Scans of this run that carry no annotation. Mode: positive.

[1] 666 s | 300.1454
```text
95.102=2
100.057=7
122.887=1
190.097=4
194.141=16
196.107=11
199.239=6
226.044=7
227.263=7
228.186=3
229.284=3
238.135=12
240.290=10
241.950=5
242.898=2
253.238=11
254.194=6
255.187=11
257.264=23
259.202=8
268.255=35
273.300=34
281.283=1
282.206=94
283.227=100
```

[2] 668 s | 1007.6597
```text
273.264=36
333.020=63
375.288=43
431.713=33
450.444=22
557.111=22
630.848=39
701.267=100
702.269=24
723.480=82
771.552=34
813.631=38
837.575=43
865.695=31
900.283=24
911.787=27
920.025=65
925.170=28
926.665=30
931.647=47
939.721=27
947.565=37
949.785=36
963.504=48
974.717=42
983.287=26
989.108=34
990.094=33
```

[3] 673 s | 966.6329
```text
305.242=23
509.534=39
544.994=23
577.619=5
658.904=21
660.082=11
689.327=34
782.234=17
801.461=11
802.501=31
803.808=8
823.201=11
832.552=23
834.534=32
848.359=13
859.246=25
872.384=38
884.568=78
892.298=52
893.505=44
909.666=5
931.446=100
948.500=34
949.588=28
```

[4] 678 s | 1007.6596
```text
296.190=11
311.163=11
528.580=21
561.376=22
676.663=14
737.448=43
778.712=18
808.765=28
815.533=21
838.454=16
843.594=15
877.755=23
893.508=17
922.138=69
922.945=26
925.454=100
926.133=11
943.482=88
948.804=52
949.669=18
960.870=19
963.924=33
971.353=32
985.376=53
986.069=46
988.579=19
989.998=81
990.795=23
```

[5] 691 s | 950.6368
```text
258.949=6
265.084=7
323.098=3
343.329=7
461.153=7
475.472=13
531.213=11
593.500=11
611.117=20
612.246=21
614.289=2
650.591=21
680.327=9
685.645=7
706.556=7
865.232=2
881.655=2
888.526=13
890.573=2
893.010=6
901.765=5
907.146=12
913.318=9
914.592=5
919.890=16
931.509=2
932.554=35
933.759=100
```

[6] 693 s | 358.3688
```text
88.073=10
89.101=6
111.096=16
128.125=12
132.138=3
145.133=51
231.190=9
259.180=10
284.315=9
298.078=7
298.960=4
299.957=6
301.016=3
314.337=7
339.382=100
```

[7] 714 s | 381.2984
```text
380.266=1
380.312=2
380.351=100
381.206=1
381.260=1
381.299=43
381.347=26
```

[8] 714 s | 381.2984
```text
143.116=21
151.187=24
156.118=21
179.154=22
193.172=19
207.109=21
209.212=57
233.017=28
252.229=15
254.996=24
257.113=22
281.028=15
289.257=29
296.007=31
299.010=15
308.294=17
309.281=33
320.322=41
321.290=41
323.109=71
324.287=25
337.670=22
339.280=22
345.363=43
353.384=40
360.686=15
362.664=100
364.097=21
```

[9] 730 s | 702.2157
```text
221.186=24
236.198=12
255.170=13
368.445=13
416.388=11
422.814=9
429.261=21
445.138=34
474.916=10
496.461=17
503.308=94
528.020=15
559.715=11
560.388=10
584.191=13
587.028=11
597.497=9
603.546=14
617.472=27
620.074=37
627.363=13
633.887=37
643.439=25
659.526=10
672.917=14
683.770=58
684.756=73
685.697=100
```

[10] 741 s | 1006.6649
```text
543.343=3
599.464=15
653.280=23
675.403=5
691.359=10
706.979=3
708.241=11
709.281=42
710.029=4
711.239=5
712.066=3
731.576=19
747.484=24
762.867=2
764.118=23
765.199=100
765.951=2
769.237=2
803.520=24
819.421=10
820.776=48
821.546=43
831.120=2
877.556=8
888.664=2
924.100=3
933.807=3
968.047=5
```

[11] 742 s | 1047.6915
```text
555.455=50
685.472=33
687.202=33
691.116=39
743.578=100
887.783=24
924.049=22
927.544=26
929.956=20
941.937=35
944.330=14
949.618=5
957.699=31
962.335=82
966.304=36
973.996=31
987.596=70
1029.703=82
```

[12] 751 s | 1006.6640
```text
518.159=5
543.265=11
599.425=31
652.658=11
653.313=20
655.431=8
691.427=11
708.786=36
709.437=59
731.451=42
747.394=19
764.179=51
765.163=100
787.635=6
803.403=37
820.259=36
821.420=89
822.562=14
840.669=5
859.714=7
876.866=6
916.682=6
924.995=13
944.376=8
948.584=15
964.903=7
981.049=9
989.154=5
```

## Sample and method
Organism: Homo sapiens
Acquired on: LTQ Orbitrap Velos
Study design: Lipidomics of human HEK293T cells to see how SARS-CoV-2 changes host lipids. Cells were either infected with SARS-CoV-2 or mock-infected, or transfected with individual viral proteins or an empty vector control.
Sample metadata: material: cells; treatment: viral protein NSP5 plasmid; time: 48 h; strain: HEK293T
Project: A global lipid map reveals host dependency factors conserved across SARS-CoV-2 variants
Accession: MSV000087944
